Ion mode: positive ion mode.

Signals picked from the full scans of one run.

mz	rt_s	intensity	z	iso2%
508.492	1034	3.4e1	-	-
570.477	1034	3.4e1	-	-
533.492	1034	2.5e1	-	-
265.970	1034	2.3e1	-	-
548.518	1035	5.0e1	-	-
682.643	1035	4.7e1	-	-
656.602	1035	4.4e1	-	-
669.625	1035	4.4e1	-	-
641.587	1035	3.8e1	-	-
547.494	1035	2.9e1	-	-
391.293	1035	2.5e1	-	-
684.201	1035	2.1e1	-	-
480.464	1035	1.9e1	-	-
721.743	1035	1.2e1	-	-
657.617	1035	4.7e1	-	-
523.502	1035	3.3e1	-	-
625.643	1035	3.2e1	-	-
685.211	1035	2.3e1	-	-
495.473	1035	1.9e1	-	-
158.969	1035	1.6e1	-	-
595.594	1036	5.4e1	-	-
617.577	1036	5.0e1	-	-
399.317	1036	4.5e1	-	-
443.340	1036	4.5e1	-	-
668.628	1036	4.4e1	-	-
146.986	1036	4.1e1	-	-
553.554	1036	4.1e1	-	-
537.523	1036	3.8e1	-	-
689.671	1036	3.5e1	-	-
421.336	1036	3.4e1	-	-
535.510	1036	3.2e1	-	-
612.549	1036	3.1e1	-	-
597.613	1036	3.0e1	-	-
684.212	1036	2.6e1	-	-
226.956	1036	1.9e1	-	-
548.529	1036	5.6e1	-	-
591.563	1036	5.1e1	-	-
413.275	1036	5.0e1	-	-
572.517	1036	4.1e1	-	-
531.398	1036	3.2e1	-	-
506.470	1036	2.6e1	-	-
371.289	1036	2.1e1	-	-
484.399	1036	2.1e1	-	-
768.749	1036	1.5e1	-	-
719.534	1037	2.9e1	-	-
533.483	1037	2.6e1	-	-
584.509	1037	2.5e1	-	-
496.490	1037	2.4e1	-	-
509.488	1037	2.3e1	-	-
484.494	1037	2.1e1	-	-
438.377	1037	2.1e1	-	-
497.483	1037	1.7e1	-	-
700.220	1037	1.7e1	-	-
587.528	1037	4.6e1	-	-
673.647	1037	4.1e1	-	-
339.355	1037	3.8e1	-	-
547.502	1037	3.0e1	-	-
541.554	1037	3.0e1	-	-
584.627	1037	2.8e1	-	-
555.578	1037	2.8e1	-	-
273.175	1037	2.4e1	-	-
527.548	1037	2.3e1	-	-
557.494	1037	2.1e1	-	-
170.105	1037	1.3e1	-	-
574.539	1038	5.5e1	-	-
659.625	1038	5.3e1	-	-
601.548	1038	4.7e1	-	-
643.591	1038	4.5e1	-	-
526.540	1038	4.2e1	-	-
732.703	1038	3.7e1	-	-
735.690	1038	3.2e1	-	-
366.330	1038	1.6e1	-	-
645.606	1038	5.6e1	-	-
565.556	1038	4.9e1	-	-
613.559	1038	4.9e1	-	-
570.487	1038	4.2e1	-	-
772.742	1038	1.9e1	-	-
182.196	1039	5.5e1	-	-
702.678	1039	4.6e1	-	-
571.494	1039	4.6e1	-	-
586.540	1039	4.5e1	-	-
686.664	1039	4.4e1	-	-
573.513	1039	3.4e1	-	-
745.689	1039	3.2e1	-	-
487.374	1039	3.2e1	-	-
933.520	1039	3.0e1	-	-
555.566	1039	3.4e1	-	-
518.461	1039	2.4e1	-	-
498.507	1039	2.2e1	-	-
665.468	1039	1.7e1	-	-
440.362	1039	1.4e1	-	-
513.412	1039	1.3e1	-	-
615.564	1040	4.4e1	-	-
675.656	1040	4.3e1	-	-
960.580	1040	4.0e1	-	-
561.512	1040	4.0e1	-	-
542.563	1040	2.8e1	-	-
526.433	1040	2.7e1	-	-
265.965	1040	2.6e1	-	-
422.372	1040	2.0e1	-	-
700.664	1040	5.5e1	-	-
673.631	1040	5.5e1	-	-
684.637	1040	4.5e1	-	-
691.535	1040	3.9e1	-	-
520.490	1040	3.5e1	-	-
547.494	1040	3.3e1	-	-
406.334	1040	2.9e1	-	-
712.692	1040	2.5e1	-	-
480.449	1040	1.9e1	-	-
663.662	1041	5.2e1	-	-
603.566	1041	5.2e1	-	-
697.641	1041	3.4e1	-	-
313.240	1041	2.8e1	-	-
528.555	1041	2.5e1	-	-
795.565	1041	1.9e1	-	-
692.523	1041	1.8e1	-	-
621.608	1041	5.6e1	-	-
617.581	1041	5.4e1	-	-
629.578	1041	4.2e1	-	-
670.631	1041	4.1e1	-	-
512.518	1041	3.8e1	-	-
549.523	1041	3.7e1	-	-
587.541	1041	3.1e1	-	-
726.681	1041	2.6e1	-	-
226.961	1041	2.4e1	-	-
506.472	1041	2.1e1	-	-
681.635	1042	4.0e1	-	-
391.299	1042	3.2e1	-	-
556.578	1042	3.1e1	-	-
558.494	1042	2.6e1	-	-
509.492	1042	2.4e1	-	-
336.315	1042	1.4e1	-	-
588.545	1042	5.2e1	-	-
640.593	1042	5.2e1	-	-
357.273	1042	4.4e1	-	-
575.525	1042	4.2e1	-	-
693.703	1042	3.8e1	-	-
587.528	1042	3.5e1	-	-
129.993	1042	2.5e1	-	-
770.715	1042	2.1e1	-	-
393.306	1042	2.1e1	-	-
511.511	1042	2.0e1	-	-
530.475	1042	1.6e1	-	-
641.588	1043	4.1e1	-	-
680.712	1043	3.6e1	-	-
102.131	1043	3.6e1	-	-
611.633	1043	3.5e1	-	-
544.485	1043	2.7e1	-	-
572.536	1043	2.7e1	-	-
112.089	1043	2.6e1	-	-
519.469	1043	2.6e1	-	-
533.385	1043	2.2e1	-	-
481.445	1043	1.5e1	-	-
661.629	1043	5.5e1	-	-
548.518	1043	4.9e1	-	-
643.598	1043	4.6e1	-	-
522.505	1043	4.4e1	-	-
677.667	1043	4.1e1	-	-
569.590	1043	3.8e1	-	-
523.495	1043	3.3e1	-	-
520.480	1043	2.8e1	-	-
686.441	1043	2.4e1	-	-
355.282	1043	1.8e1	-	-
527.548	1043	1.3e1	-	-
673.647	1044	4.5e1	-	-
699.642	1044	3.1e1	-	-
605.574	1044	5.3e1	-	-
551.536	1044	5.0e1	-	-
445.323	1044	3.8e1	-	-
559.500	1044	3.4e1	-	-
339.350	1044	2.6e1	-	-
419.327	1044	2.0e1	-	-
706.698	1045	5.3e1	-	-
567.568	1045	4.7e1	-	-
657.608	1045	4.4e1	-	-
724.696	1045	4.3e1	-	-
694.518	1045	3.9e1	-	-
640.665	1045	3.1e1	-	-
529.444	1045	2.6e1	-	-
762.756	1045	2.0e1	-	-
331.208	1045	1.4e1	-	-
686.646	1045	5.1e1	-	-
561.507	1045	4.6e1	-	-
598.622	1045	4.2e1	-	-
493.460	1045	2.1e1	-	-
136.027	1045	1.6e1	-	-
366.329	1045	1.3e1	-	-
692.677	1046	5.6e1	-	-
584.505	1046	2.8e1	-	-
371.280	1046	2.6e1	-	-
531.468	1046	2.5e1	-	-
543.457	1046	2.1e1	-	-
575.421	1046	1.7e1	-	-
548.526	1046	4.8e1	-	-
570.592	1046	2.2e1	-	-
714.671	1047	4.0e1	-	-
401.291	1047	3.9e1	-	-
494.476	1047	2.0e1	-	-
836.591	1047	5.1e1	-	-
652.678	1047	5.1e1	-	-
757.525	1047	3.9e1	-	-
103.961	1047	2.8e1	-	-
875.640	1047	1.8e1	-	-
909.524	1047	1.7e1	-	-
492.464	1047	1.5e1	-	-
776.517	1048	5.4e1	-	-
828.525	1048	5.2e1	-	-
705.396	1048	5.0e1	-	-
818.599	1048	4.2e1	-	-
651.425	1048	3.0e1	-	-
596.500	1048	2.7e1	-	-
652.660	1048	5.6e1	-	-
705.683	1048	3.2e1	-	-
520.493	1048	3.0e1	-	-
709.514	1048	2.6e1	-	-
535.501	1049	3.5e1	-	-
689.675	1049	3.4e1	-	-
882.505	1049	3.0e1	-	-
484.401	1049	2.5e1	-	-
495.469	1049	1.5e1	-	-
524.523	1049	5.6e1	-	-
716.699	1049	4.8e1	-	-
591.564	1049	4.2e1	-	-
722.696	1049	4.2e1	-	-
628.577	1049	4.1e1	-	-
730.724	1049	4.1e1	-	-
627.561	1049	3.9e1	-	-
512.529	1049	2.8e1	1	-
438.397	1049	1.7e1	-	-
574.540	1050	5.0e1	-	-
577.545	1050	4.8e1	-	-
655.602	1050	4.6e1	-	-
663.477	1050	4.5e1	-	-
673.635	1050	4.4e1	-	-
587.536	1050	4.2e1	-	-
357.270	1050	4.2e1	-	-
549.513	1050	3.9e1	-	-
583.601	1050	3.3e1	-	-
533.491	1050	2.1e1	-	-
661.476	1050	5.1e1	-	-
696.674	1050	4.3e1	-	-
611.632	1050	4.2e1	-	-
401.298	1050	3.7e1	-	-
313.244	1050	3.4e1	-	-
740.691	1050	3.3e1	-	-
217.112	1050	2.8e1	-	-
498.508	1050	2.6e1	-	-
102.092	1050	2.6e1	-	-
689.532	1050	2.4e1	-	-
960.587	1050	2.0e1	-	-
771.706	1050	1.9e1	-	-
510.496	1051	4.1e1	-	-
713.659	1051	2.3e1	-	-
526.536	1051	4.3e1	-	-
413.274	1051	3.7e1	-	-
496.497	1051	2.8e1	-	-
575.410	1051	1.7e1	-	-
576.547	1052	5.6e1	-	-
603.567	1052	5.4e1	-	-
617.575	1052	5.1e1	-	-
720.699	1052	4.7e1	-	-
627.575	1052	4.4e1	-	-
586.530	1052	3.7e1	-	-
508.490	1052	3.4e1	-	-
555.572	1052	2.9e1	-	-
532.484	1052	2.9e1	-	-
518.474	1052	2.3e1	-	-
675.516	1052	1.8e1	-	-
504.454	1052	1.8e1	-	-
540.558	1052	5.6e1	-	-
593.586	1052	5.1e1	-	-
587.529	1052	4.3e1	-	-
669.619	1052	3.7e1	-	-
487.378	1052	3.1e1	-	-
525.525	1052	2.5e1	-	-
473.361	1052	2.1e1	-	-
513.413	1052	1.8e1	-	-
331.219	1052	1.4e1	-	-
182.195	1053	5.2e1	-	-
510.501	1053	3.8e1	-	-
539.545	1053	3.4e1	-	-
685.636	1053	3.3e1	-	-
701.693	1053	2.4e1	-	-
718.707	1053	4.8e1	-	-
629.570	1053	4.5e1	-	-
589.546	1053	4.4e1	-	-
539.536	1053	4.2e1	-	-
585.508	1053	3.6e1	-	-
547.509	1053	3.4e1	-	-
561.520	1053	3.4e1	-	-
961.605	1053	2.8e1	-	-
509.491	1053	2.7e1	-	-
571.503	1053	2.7e1	-	-
399.315	1053	2.6e1	-	-
441.320	1053	1.5e1	-	-
553.559	1054	5.2e1	-	-
751.541	1054	4.5e1	-	-
601.541	1054	4.5e1	-	-
556.469	1054	2.4e1	-	-
507.460	1054	2.3e1	-	-
526.431	1054	1.7e1	-	-
470.478	1054	1.2e1	-	-
619.591	1054	5.5e1	-	-
724.695	1054	4.2e1	-	-
543.468	1054	2.5e1	-	-
452.419	1054	1.5e1	-	-
581.578	1055	5.3e1	-	-
714.685	1055	3.8e1	-	-
385.300	1055	2.9e1	-	-
429.319	1055	2.9e1	-	-
512.520	1055	2.8e1	-	-
715.679	1055	2.7e1	-	-
495.475	1055	1.6e1	-	-
772.772	1055	2.1e1	-	-
147.988	1055	1.9e1	-	-
102.130	1056	4.6e1	-	-
696.681	1056	4.4e1	-	-
540.547	1056	4.3e1	-	-
401.294	1056	4.1e1	-	-
145.990	1056	3.5e1	-	-
712.658	1056	3.3e1	-	-
341.268	1056	1.9e1	-	-
704.682	1056	5.1e1	-	-
782.195	1056	5.1e1	1	-
670.625	1056	5.1e1	-	-
685.452	1056	2.9e1	-	-
566.893	1056	1.5e1	-	-
124.092	1056	1.5e1	-	-
526.535	1057	5.0e1	-	-
710.689	1057	3.9e1	-	-
742.702	1057	3.0e1	-	-
558.510	1057	3.0e1	-	-
597.620	1057	3.0e1	-	-
762.719	1057	2.9e1	-	-
799.174	1057	2.9e1	-	-
791.251	1057	1.2e1	-	-
695.657	1057	4.2e1	-	-
129.992	1057	3.6e1	-	-
544.473	1057	2.4e1	-	-
659.616	1058	5.2e1	-	-
656.607	1058	4.6e1	-	-
757.704	1058	2.4e1	-	-
569.476	1058	1.8e1	-	-
242.930	1058	2.7e1	-	-
508.486	1058	2.6e1	-	-
765.557	1058	2.5e1	-	-
533.374	1058	1.7e1	-	-
540.554	1059	5.1e1	-	-
158.971	1059	5.0e1	-	-
518.478	1059	2.2e1	-	-
410.358	1059	1.8e1	-	-
585.522	1059	3.8e1	-	-
443.342	1059	3.1e1	-	-
401.945	1059	2.3e1	-	-
135.009	1059	1.9e1	-	-
339.357	1059	1.4e1	-	-
672.641	1060	5.3e1	-	-
658.627	1060	5.3e1	-	-
614.552	1060	4.9e1	-	-
712.677	1060	3.3e1	-	-
766.744	1060	2.7e1	-	-
468.442	1060	2.0e1	-	-
304.980	1060	2.0e1	-	-
479.435	1060	2.1e1	-	-
469.934	1060	2.0e1	-	-
575.533	1061	4.6e1	-	-
657.610	1061	4.4e1	-	-
600.554	1061	4.2e1	-	-
611.627	1061	3.8e1	-	-
571.490	1061	3.4e1	-	-
697.660	1061	3.3e1	-	-
684.637	1061	5.1e1	-	-
642.590	1061	4.8e1	-	-
537.515	1061	4.4e1	-	-
625.661	1061	2.8e1	-	-
707.756	1061	2.0e1	-	-
515.418	1061	1.8e1	-	-
614.565	1062	4.8e1	-	-
553.549	1062	4.5e1	-	-
577.547	1062	4.4e1	-	-
700.661	1062	4.4e1	-	-
385.301	1062	2.9e1	-	-
528.438	1062	2.3e1	-	-
421.350	1062	1.5e1	-	-
498.912	1062	1.3e1	-	-
536.514	1062	5.4e1	-	-
640.595	1062	4.3e1	-	-
655.597	1062	4.2e1	-	-
520.484	1062	3.8e1	-	-
535.502	1062	3.3e1	-	-
584.490	1062	2.2e1	-	-
503.432	1062	2.0e1	-	-
601.553	1063	5.6e1	-	-
643.590	1063	5.0e1	-	-
563.533	1063	4.9e1	-	-
641.574	1063	4.6e1	-	-
653.577	1063	3.3e1	-	-
751.546	1063	3.0e1	-	-
745.602	1063	1.9e1	-	-
663.657	1063	5.4e1	-	-
